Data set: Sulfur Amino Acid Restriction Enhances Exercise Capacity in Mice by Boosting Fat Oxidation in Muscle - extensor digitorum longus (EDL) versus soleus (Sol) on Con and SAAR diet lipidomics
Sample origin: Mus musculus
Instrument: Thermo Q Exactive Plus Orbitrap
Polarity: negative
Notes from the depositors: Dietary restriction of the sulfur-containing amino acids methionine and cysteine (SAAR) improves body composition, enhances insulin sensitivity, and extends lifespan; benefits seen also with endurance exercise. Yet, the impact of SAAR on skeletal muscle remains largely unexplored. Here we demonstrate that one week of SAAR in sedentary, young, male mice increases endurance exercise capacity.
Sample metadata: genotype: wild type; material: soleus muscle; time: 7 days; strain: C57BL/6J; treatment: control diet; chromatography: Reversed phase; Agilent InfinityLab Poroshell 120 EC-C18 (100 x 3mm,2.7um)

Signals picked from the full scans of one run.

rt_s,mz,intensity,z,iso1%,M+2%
474,339.200,9.4e6,1,21,4
474,249.150,1.2e6,1,16,-
477,269.212,8.7e6,1,18,1
477,327.254,3.0e6,1,19,2
477,367.285,2.6e6,1,25,2
479,311.259,3.5e6,1,20,2
479,273.135,1.3e6,1,10,-
480,579.350,1.5e6,-,-,-
481,602.346,1.4e6,1,34,7
483,626.347,4.7e6,1,37,7
483,255.233,2.7e6,1,18,-
484,317.212,5.7e6,1,22,2
486,341.270,1.3e6,1,21,6
488,521.363,1.3e7,1,29,3
488,578.347,5.0e6,-,-,-
490,524.278,3.3e6,1,29,5
493,327.197,1.6e6,1,23,-
494,281.249,2.1e6,1,18,-
497,221.155,1.5e7,1,15,1
497,331.192,3.3e6,1,24,-
497,325.275,1.2e6,1,19,-
498,257.155,1.2e7,1,18,1
498,299.259,5.2e6,1,20,2
498,315.254,1.6e6,1,20,-
500,250.145,9.1e6,1,15,1
503,554.347,3.9e7,1,29,6
503,480.310,2.1e6,1,24,4
503,636.350,1.7e6,1,33,-
504,223.028,4.0e6,-,-,-
504,239.060,1.2e6,-,-,-
505,473.283,4.2e6,1,30,5
508,329.176,2.9e6,1,21,2
508,249.150,1.7e6,1,17,-
510,452.279,2.1e6,1,23,-
514,297.244,1.3e7,1,19,2
514,339.291,1.1e7,1,22,3
514,580.362,5.1e6,1,31,6
514,478.294,1.5e6,1,27,-
517,369.301,2.2e6,1,24,3
517,321.244,1.3e6,1,22,-
519,409.333,1.2e6,1,28,-
524,353.306,1.9e6,1,25,3
527,271.171,5.6e6,1,21,2
527,213.186,2.2e6,1,14,-
528,319.228,6.6e6,1,22,2
529,269.213,5.5e6,1,17,2
529,377.234,1.3e6,1,26,-
534,436.284,1.3e6,1,23,-
535,504.266,1.2e6,1,36,7
542,223.029,2.0e6,1,3,9
544,271.228,2.2e6,1,18,-
547,462.299,3.0e6,1,25,3
552,582.378,2.9e7,1,31,6
552,664.381,1.4e6,1,34,-
552,508.341,1.1e6,1,29,5
556,213.186,2.1e6,1,14,-
559,297.186,9.2e6,1,21,2
562,381.338,6.7e6,1,26,3
562,480.310,3.3e6,1,27,4
564,411.348,1.3e6,1,30,5
571,285.186,3.2e6,1,21,-
571,655.421,2.5e6,1,43,16
571,255.175,1.7e6,1,16,-
571,451.379,1.1e6,1,30,-
573,299.202,3.3e8,1,22,2
573,311.202,1.9e7,1,24,3
573,621.393,1.2e7,1,44,10
573,381.205,1.1e7,1,26,4
573,241.217,3.6e6,1,15,-
573,599.410,2.9e6,1,42,12
573,460.043,2.3e6,1,24,81
573,395.189,1.9e6,1,23,9
573,633.392,1.4e6,1,56,-
573,357.160,1.4e6,1,26,34
573,384.179,1.3e6,1,19,-
573,724.275,1.2e6,1,51,78
573,943.583,1.1e6,1,70,19
575,395.353,1.9e6,1,27,-
578,487.327,1.3e6,1,31,-
580,635.408,4.2e6,1,48,10
580,613.426,1.4e6,1,48,-
582,313.217,2.4e8,1,23,3
582,649.424,9.2e6,1,43,10
582,627.442,4.4e6,1,49,13
582,409.205,1.7e6,1,23,-
582,371.176,1.2e6,1,20,26
583,395.220,8.2e6,1,25,-
585,474.059,1.5e6,1,27,90
586,297.244,8.3e6,1,21,2
587,309.205,1.2e6,1,19,-
589,227.202,4.4e7,1,15,1
589,464.314,2.1e6,1,22,-
593,637.424,2.6e6,1,41,9
593,313.039,1.5e6,-,-,-
593,313.392,1.4e6,1,22,-
594,277.217,7.3e6,1,22,2
594,325.217,1.7e6,1,25,-
600,742.631,1.8e7,1,47,12
600,739.657,1.8e7,1,51,13
600,715.613,1.3e7,1,46,35
600,839.618,3.5e6,1,58,-
600,981.859,1.6e6,1,59,22
600,625.424,1.2e6,1,43,10
603,299.259,3.3e6,1,18,-
604,301.217,1.0e8,1,21,2
604,383.220,3.9e6,1,25,4
604,953.828,1.2e6,1,53,25
606,759.626,5.5e7,1,51,13
606,762.600,4.6e7,1,49,13
606,735.581,3.5e7,1,49,37
606,253.217,2.6e7,1,17,1
606,859.587,7.9e6,1,61,24
606,745.610,1.5e6,1,53,15
620,423.384,4.9e6,1,30,5
621,241.217,1.5e7,1,16,1
627,327.233,3.7e7,1,25,3
627,409.236,1.1e6,1,26,6
629,279.233,7.6e7,1,19,2
629,361.236,2.0e6,1,22,-
634,661.469,1.1e6,1,48,13
636,381.229,1.0e7,1,26,5
636,441.250,7.2e6,1,30,5
636,417.205,2.8e6,1,26,37
638,685.470,1.9e6,1,57,16
639,267.233,1.3e6,1,18,-
639,787.657,1.1e6,1,57,15
645,283.264,4.5e6,1,19,2
646,303.233,7.9e7,1,22,2
646,329.249,8.2e6,1,23,3
646,385.236,4.1e6,1,22,3
649,417.322,1.0e6,1,25,-
650,464.074,1.2e6,1,23,95
652,559.473,2.4e6,1,41,-
652,581.455,1.3e6,1,40,-
653,440.155,1.5e6,1,20,55
653,256.108,1.3e6,-,-,-
655,255.233,8.2e8,1,18,1
655,337.236,1.8e7,1,18,2
655,416.074,1.6e7,1,19,92
655,511.473,1.3e7,1,36,6
655,955.844,6.3e6,1,68,26
655,420.068,4.4e6,1,21,10
655,533.455,4.3e6,1,40,6
655,305.248,3.9e6,1,18,-
655,219.891,2.2e6,-,-,-
655,221.889,2.1e6,-,-,-
655,615.458,1.9e6,1,31,6
655,421.226,1.6e6,1,25,-
655,419.239,1.5e6,1,27,-
655,935.875,1.2e6,1,59,23
663,297.280,3.6e6,1,20,2
664,267.233,1.4e6,1,18,-
670,281.249,1.0e8,1,20,2
671,363.252,3.1e6,1,21,3
673,317.249,2.4e6,-,-,-
676,400.322,1.6e6,1,27,-
681,465.431,3.6e6,1,34,5
681,358.312,1.1e6,1,27,-
681,257.819,1.1e6,-,-,-
683,331.264,2.2e6,1,23,3
690,269.249,4.7e7,1,18,2
690,351.252,1.3e6,1,20,-
693,307.264,2.3e6,1,20,2
714,455.248,1.5e7,1,37,9
714,491.224,2.0e6,1,32,43
719,325.311,3.6e6,1,23,-
721,529.266,7.2e6,1,37,17
722,219.892,2.4e6,-,-,-
722,740.660,1.7e6,1,30,-
722,383.189,1.6e6,1,27,-
724,283.264,1.3e9,1,20,2
724,567.536,7.3e7,1,40,8
724,589.517,1.0e7,1,48,9
724,311.169,1.0e7,1,21,4
724,325.184,9.9e6,1,16,4
724,983.875,9.2e6,1,63,24
724,339.200,6.7e6,1,21,5
724,421.226,6.2e6,1,24,-
724,265.148,4.7e6,1,16,-
724,297.153,4.6e6,1,21,4
724,671.521,2.8e6,1,44,14
724,284.118,1.6e6,-,-,-
724,293.177,1.3e6,-,-,-
724,461.144,1.2e6,-,-,-
724,449.102,1.2e6,-,-,-
725,365.267,2.1e7,1,23,3
725,221.889,2.0e6,-,-,-
725,963.907,1.7e6,1,79,25
725,468.186,1.5e6,1,31,53
725,895.770,1.3e6,1,57,22
726,447.270,1.6e6,1,31,-
726,497.078,1.2e6,1,14,64
728,444.106,1.7e7,1,21,95
728,448.099,4.8e6,-,-,-
728,654.302,3.0e6,1,36,-
733,695.631,1.4e6,1,46,12
735,339.327,2.7e6,1,23,3
735,369.301,1.0e6,1,24,-
736,311.296,5.2e6,1,23,2
736,309.280,4.1e6,1,23,-
